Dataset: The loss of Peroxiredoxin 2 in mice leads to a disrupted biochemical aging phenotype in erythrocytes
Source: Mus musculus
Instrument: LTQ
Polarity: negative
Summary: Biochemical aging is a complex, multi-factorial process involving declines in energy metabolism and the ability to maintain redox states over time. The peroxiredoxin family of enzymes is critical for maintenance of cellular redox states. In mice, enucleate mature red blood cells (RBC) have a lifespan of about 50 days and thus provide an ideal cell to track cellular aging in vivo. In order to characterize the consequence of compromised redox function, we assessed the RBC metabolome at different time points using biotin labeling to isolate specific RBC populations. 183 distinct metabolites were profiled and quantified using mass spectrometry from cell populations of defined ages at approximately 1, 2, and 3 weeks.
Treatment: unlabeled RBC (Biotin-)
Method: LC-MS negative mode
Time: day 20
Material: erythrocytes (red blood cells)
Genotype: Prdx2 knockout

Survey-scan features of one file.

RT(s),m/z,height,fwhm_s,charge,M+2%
244,399.1,1.0e3,4,-,-
244,472.1,9.9e2,3,-,-
244,387.7,9.7e2,3,-,-
244,316.0,6.4e3,2,-,-
244,203.0,6.3e3,3,-,-
244,218.3,5.8e3,2,-,-
244,178.2,3.5e3,5,-,-
244,328.6,2.6e3,3,-,-
244,305.3,2.2e3,4,-,-
244,247.2,2.2e3,2,-,-
244,325.9,1.7e3,2,-,-
244,547.4,1.7e3,4,-,-
244,773.8,1.6e3,4,-,-
244,541.4,1.3e3,6,-,-
244,503.5,1.3e3,3,-,-
244,618.8,1.2e3,4,-,-
244,391.1,1.1e3,3,-,-
244,681.3,9.7e2,4,-,-
245,480.2,2.7e3,2,-,-
245,194.1,2.5e3,3,-,-
245,154.3,2.1e3,2,-,-
245,416.8,2.0e3,4,-,-
245,493.9,2.0e3,4,-,-
245,374.9,1.8e3,5,-,-
245,487.0,1.5e3,4,-,-
245,331.2,1.5e3,2,-,-
245,753.7,1.5e3,2,-,-
245,278.1,1.5e3,2,-,-
245,272.1,1.4e3,3,-,-
245,231.3,1.3e3,3,-,-
245,447.4,1.3e3,2,-,-
245,388.5,1.2e3,6,-,-
245,452.1,1.2e3,3,-,-
245,381.3,1.2e3,2,-,-
245,650.5,1.2e3,2,-,-
245,680.4,1.1e3,2,-,-
245,408.0,1.1e3,8,-,-
245,841.9,1.1e3,2,-,-
245,497.0,1.1e3,5,-,-
245,576.1,1.1e3,4,-,-
245,805.1,9.8e2,2,-,-
245,636.5,9.7e2,6,-,-
245,519.2,9.6e2,2,-,-
245,261.2,2.4e3,6,-,-
245,174.0,1.6e3,5,-,-
245,140.2,1.5e3,12,-,-
245,632.8,1.3e3,3,-,-
245,263.0,1.3e3,3,-,-
245,534.3,1.2e3,3,-,-
245,613.6,1.0e3,7,-,-
245,798.9,1.0e3,3,-,-
245,648.2,3.3e3,4,-,-
245,265.1,1.6e3,3,-,-
245,252.1,1.4e3,10,-,-
245,524.6,1.2e3,3,-,-
245,457.2,1.0e3,3,-,-
245,861.7,9.8e2,2,-,-
245,304.5,9.7e2,4,-,-
245,920.7,9.7e2,4,-,-
246,731.7,2.1e3,2,-,-
246,586.0,1.6e3,3,-,-
246,400.7,1.2e3,3,-,-
246,313.1,1.3e4,2,1,-
246,301.7,1.2e4,4,-,-
246,302.4,4.5e3,4,-,-
246,606.2,3.4e3,4,1,-
246,627.3,1.8e3,4,-,-
246,235.1,1.5e3,6,-,-
246,646.5,1.3e3,3,-,-
246,512.1,1.1e3,4,-,-
247,205.0,4.9e3,3,-,-
247,193.0,2.7e3,3,-,-
247,686.4,1.9e3,2,-,-
247,244.3,1.7e3,9,-,-
247,661.4,1.5e3,4,-,-
247,533.0,1.4e3,2,-,-
247,347.2,1.2e3,4,-,-
247,752.9,1.0e3,2,-,-
247,587.8,1.2e4,2,-,-
247,189.0,7.2e3,2,-,-
247,589.1,3.9e3,4,-,-
247,208.1,1.6e3,3,-,-
247,244.0,1.5e3,4,-,-
247,610.2,1.0e3,5,-,-
248,605.1,1.1e4,4,-,-
248,302.8,2.3e3,3,-,-
248,295.2,1.8e3,7,-,-
248,345.7,1.1e3,5,-,-
248,228.3,4.0e3,3,-,-
248,626.2,3.4e3,4,-,-
248,226.1,1.5e3,5,-,-
249,281.2,1.0e4,3,1,-
249,344.0,1.1e3,5,-,-
249,447.7,1.1e3,4,-,-
249,238.1,1.0e3,3,-,-
249,365.2,2.0e3,5,-,-
249,342.3,1.5e3,3,-,-
249,396.1,1.3e3,7,-,-
249,336.9,1.3e3,5,-,-
249,596.9,1.1e3,2,-,-
249,501.0,1.1e3,5,-,-
249,359.0,1.0e3,10,-,-
249,597.9,1.0e3,4,-,-
249,314.9,3.3e3,2,-,-
249,350.5,1.7e3,5,-,-
249,524.0,1.4e3,3,-,-
249,308.6,1.3e3,6,-,-
249,414.8,9.9e2,2,-,-
250,329.4,1.9e3,17,-,-
250,456.5,1.3e3,10,-,-
250,338.3,1.1e3,6,-,-
250,436.7,1.0e3,7,-,-
250,162.1,4.8e3,4,-,-
250,343.2,2.3e3,10,-,-
250,528.3,1.5e3,3,-,-
250,293.0,1.3e3,3,-,-
250,450.6,1.2e3,5,-,-
250,478.0,1.1e3,5,-,-
250,459.1,1.0e3,4,-,-
250,441.8,9.8e2,5,-,-
251,313.2,1.1e4,4,-,-
251,417.9,2.5e3,4,-,-
251,345.1,1.5e3,7,-,-
251,432.5,1.3e3,8,-,-
251,490.0,1.2e3,7,-,-
251,443.6,1.1e3,4,-,-
251,474.6,1.0e3,9,-,-
251,312.5,4.8e3,28,-,-
251,316.7,3.0e3,2,-,-
251,375.0,1.3e3,5,1,-
251,266.2,1.3e3,2,-,-
251,251.8,1.1e3,3,-,-
251,457.8,1.1e3,7,-,-
251,508.3,9.8e2,5,-,-
252,440.5,3.3e3,13,-,-
252,400.5,1.8e3,4,-,-
252,392.7,1.4e3,10,-,-
252,501.6,1.3e3,4,-,-
252,427.0,1.2e3,5,-,-
252,298.5,1.2e3,3,-,-
252,435.6,1.1e3,3,-,-
252,362.6,1.1e3,4,-,-
252,406.0,1.1e3,6,-,-
252,394.8,1.0e3,5,-,-
252,476.9,1.0e3,6,-,-
252,500.9,1.0e3,2,-,-
252,524.6,2.5e3,5,-,-
252,335.9,1.1e3,6,-,-
252,460.4,1.1e3,5,-,-
252,673.4,1.1e3,7,1,-
253,585.7,1.2e3,5,-,-
253,462.2,1.1e3,8,-,-
253,303.8,1.1e3,4,-,-
254,242.3,2.2e3,10,-,-
254,327.0,2.1e3,8,-,-
254,272.6,2.0e3,5,-,-
254,372.6,2.0e3,10,-,-
254,416.9,1.4e3,7,-,-
254,465.9,1.3e3,2,-,-
254,259.1,1.1e3,7,-,-
254,482.7,1.1e3,10,-,-
254,447.8,1.1e3,3,-,-
254,493.6,1.0e3,3,-,-
254,504.2,1.4e3,3,1,-
254,455.6,1.2e3,7,-,-
254,502.2,4.5e3,6,-,-
254,373.1,1.9e3,5,-,-
254,315.3,1.5e3,6,-,-
254,237.1,1.3e3,9,-,-
254,498.6,1.2e3,5,-,-
254,439.5,1.2e3,4,-,-
254,331.5,1.1e3,4,-,-
255,370.8,1.9e3,7,-,-
255,373.6,1.4e3,9,-,-
255,344.4,1.1e3,4,-,-
255,479.6,1.1e3,3,-,-
255,492.7,1.2e3,6,-,-
255,483.9,1.0e3,6,-,-
255,542.6,9.9e2,10,-,-
255,506.8,9.7e2,8,-,-
256,286.6,2.6e3,11,-,-
256,655.3,1.1e3,6,1,-
256,390.5,1.1e3,3,-,-
256,286.9,1.6e3,3,-,-
256,564.5,1.3e3,7,-,-
256,528.4,1.2e3,2,-,-
256,442.7,1.1e3,13,-,-
256,501.6,1.1e3,2,-,-
256,357.8,1.0e3,6,-,-
257,253.2,1.1e4,3,-,-
257,266.8,3.2e3,3,-,-
257,429.3,1.3e3,9,-,-
257,398.7,1.3e3,5,-,-
257,476.3,1.3e3,5,-,-
257,409.5,1.2e3,2,-,-
257,343.6,1.1e3,4,-,-
257,417.8,2.0e3,3,-,-
257,328.8,1.6e3,5,-,-
257,174.4,1.5e3,6,-,-
257,326.4,1.2e3,7,-,-
257,251.9,1.0e3,4,-,-
257,389.3,1.0e3,3,-,-
258,197.1,4.5e3,3,-,-
258,328.5,2.3e3,9,-,-
258,500.7,1.3e3,2,-,-
258,386.9,1.3e3,8,-,-
258,475.0,1.3e3,2,-,-
258,332.6,1.3e3,8,-,-
258,387.9,1.2e3,5,-,-
258,480.8,1.0e3,4,-,-
258,356.6,3.8e3,14,-,-
258,524.1,2.0e3,4,1,-
258,363.1,1.4e3,5,-,-
258,376.5,1.2e3,9,-,-
258,496.7,1.0e3,2,-,-
258,407.9,1.0e3,6,-,-
258,379.4,9.8e2,3,-,-
258,685.3,9.6e2,1,-,-
259,484.7,1.4e3,5,-,-
259,666.1,1.4e3,2,1,-
259,345.4,1.3e3,3,-,-
259,403.3,1.2e3,2,-,-
259,471.4,1.2e3,4,-,-
259,586.2,1.1e3,2,-,-
259,593.9,9.6e2,7,-,-
259,252.6,1.9e3,6,-,-
259,373.1,1.8e3,7,-,-
259,370.3,1.2e3,5,-,-
259,463.9,1.2e3,6,-,-
259,348.5,1.1e3,5,-,-
259,636.0,4.9e3,2,-,-
259,309.1,1.3e3,4,-,-
260,244.0,1.3e3,8,-,-
260,476.9,1.2e3,4,-,-
260,372.2,1.1e3,4,-,-
260,110.4,1.1e3,4,-,-
260,358.8,1.1e3,4,-,-
260,414.9,9.9e2,4,-,-
260,156.4,2.5e3,10,-,-
260,267.2,1.6e3,2,-,-
260,477.6,1.5e3,3,-,-
260,601.8,1.3e3,4,-,-
260,367.3,1.3e3,4,-,-
261,416.3,3.9e3,4,-,-
261,417.3,2.6e3,4,-,-
261,448.5,1.6e3,2,-,-
261,396.0,1.5e3,7,-,-
261,261.2,3.0e3,3,-,-
261,398.6,1.7e3,4,-,-
261,460.9,1.3e3,6,-,-
261,472.3,1.2e3,4,-,-
261,216.2,1.2e3,11,-,-
261,386.1,1.1e3,3,-,-
261,426.5,1.1e3,5,-,-
261,238.2,1.1e3,2,-,-
261,340.3,1.0e3,8,-,-
261,454.5,1.0e3,9,-,-
262,287.0,1.6e3,5,-,-
262,313.5,1.3e3,6,-,-
262,523.8,1.2e3,4,-,-
262,670.4,1.0e3,6,-,-
262,308.7,2.0e3,2,-,-
262,387.4,1.7e3,2,-,-
262,352.8,1.1e3,4,-,-
262,642.3,9.8e2,7,-,-
263,548.2,7.8e3,2,1,15
263,944.2,3.0e3,2,-,-
263,301.1,1.3e3,11,-,-
263,378.9,1.2e3,2,-,-
263,604.0,9.8e2,5,-,-
263,534.2,5.5e3,2,1,12
263,618.8,2.5e3,3,-,-
263,248.0,2.5e3,2,-,-
263,399.3,2.0e3,2,-,-
263,373.5,1.3e3,4,-,-
263,272.3,1.2e3,5,-,-
263,555.4,1.2e3,1,-,-
263,246.1,1.2e3,1,-,-
263,438.0,9.7e2,3,-,-
264,618.1,3.5e3,4,-,-
264,639.6,1.9e3,3,1,-
264,532.1,1.3e3,2,-,-
264,641.3,1.1e3,2,-,-
264,268.6,1.0e3,9,-,-
264,228.4,5.0e3,3,-,-
264,320.6,4.9e3,2,1,-
264,313.1,2.7e3,5,-,-
264,329.3,2.0e3,4,-,-
264,400.5,1.7e3,3,-,-
264,641.1,1.3e3,8,-,-
264,585.8,1.2e3,2,-,-
264,414.7,1.1e3,2,-,-
265,225.2,3.1e3,5,-,-
265,357.6,1.2e3,7,-,-
265,466.7,9.8e2,6,-,-
265,374.7,3.5e3,2,1,-
265,461.8,1.3e3,3,-,-
265,296.3,1.2e3,10,-,-
265,362.6,1.2e3,6,-,-
265,315.3,1.2e3,3,-,-
265,485.5,1.1e3,2,-,-
265,434.2,9.9e2,12,-,-
266,206.2,5.2e3,2,-,-
266,502.1,1.8e3,4,1,-
266,436.9,1.5e3,2,-,-
266,671.2,1.3e3,3,-,-
266,424.6,1.1e3,4,-,-
266,423.4,1.0e3,5,-,-
266,556.4,1.0e3,6,-,-
266,822.4,1.0e3,2,-,-
266,446.7,1.4e3,5,-,-
266,443.1,1.2e3,4,-,-
267,407.3,3.8e3,2,1,-
267,396.6,2.1e3,6,-,-
267,224.2,1.2e3,8,-,-
267,453.2,9.8e2,3,-,-
267,347.2,5.3e3,2,-,-
267,431.8,3.8e3,2,1,-
267,285.4,2.4e3,3,-,-
267,266.3,1.4e3,8,-,-
267,429.6,1.2e3,10,-,-
268,361.8,8.5e3,3,1,-
268,257.1,3.2e3,3,-,-
268,515.5,2.8e3,3,1,-
268,385.3,1.1e3,4,-,-
268,361.2,1.0e3,7,-,-
268,262.3,1.5e3,3,-,-
269,239.2,4.8e3,2,1,-
269,472.3,1.7e3,3,-,-
269,489.7,1.6e3,3,-,-
269,265.1,1.5e3,21,-,-
269,441.3,1.5e3,4,-,-
269,620.1,1.0e3,3,-,-
269,454.5,9.6e2,8,-,-
269,363.5,1.8e3,6,-,-
269,524.2,1.7e3,7,-,-
269,463.5,1.5e3,2,-,-
269,372.6,1.5e3,6,-,-
269,246.4,1.5e3,6,-,-
269,575.5,1.3e3,1,1,-
269,542.9,1.2e3,3,-,-
269,376.7,1.2e3,7,-,-
269,621.7,1.1e3,3,-,-
270,462.3,1.2e3,6,-,-
270,503.5,1.2e3,16,-,-
270,448.5,1.2e3,6,1,-
270,623.4,1.1e3,7,-,-
270,358.5,1.0e3,5,-,-
270,514.9,9.7e2,6,-,-
270,399.0,9.7e2,3,-,-
270,396.2,1.6e3,5,-,-
270,502.4,2.0e3,9,-,-
270,314.4,1.9e3,8,-,-
270,471.4,1.4e3,4,-,-
270,546.2,1.3e3,3,-,-
270,342.6,1.1e3,2,-,-
270,406.5,1.1e3,5,-,-
270,420.7,1.1e3,2,-,-
270,492.5,1.0e3,2,-,-
270,258.3,1.0e3,16,-,-
270,432.5,9.9e2,4,-,-
271,484.5,3.0e3,3,1,-
271,270.3,2.3e3,4,-,-
271,344.9,1.8e3,6,-,-
271,252.2,1.7e3,6,-,-
271,477.9,1.5e3,3,-,-
271,577.6,1.5e3,4,-,-
271,381.7,1.2e3,4,-,-
271,455.5,1.1e3,4,-,-
271,431.2,1.1e3,4,-,-
271,436.8,1.6e3,5,-,-
271,460.7,1.3e3,3,-,-
271,479.3,1.1e3,3,-,-
271,204.1,1.0e3,7,-,-
271,473.3,9.9e2,5,-,-
272,293.1,2.4e3,2,-,-
272,392.6,1.8e3,10,1,-
272,387.1,1.7e3,6,-,-
272,345.4,1.6e3,2,-,-
272,298.4,1.4e3,10,-,-
272,350.5,1.4e3,5,-,-
272,384.6,1.4e3,4,-,-
272,380.9,1.3e3,3,-,-
272,500.9,1.2e3,7,-,-
272,547.2,1.1e3,5,-,-
272,313.3,2.4e3,5,-,-
272,343.0,1.9e3,2,-,-
273,457.2,7.7e3,2,1,13
273,395.8,1.8e3,4,-,-
273,528.2,1.8e3,7,-,-
273,286.3,1.8e3,4,-,-
273,322.7,1.8e3,3,-,-
273,268.2,1.5e3,4,-,-
273,340.7,1.2e3,4,-,-
273,353.2,1.2e3,4,-,-
273,460.3,1.1e3,7,-,-
273,508.7,1.0e3,6,-,-
273,564.7,1.0e3,6,-,-
273,351.5,1.0e3,5,-,-
273,341.8,1.0e3,2,-,-
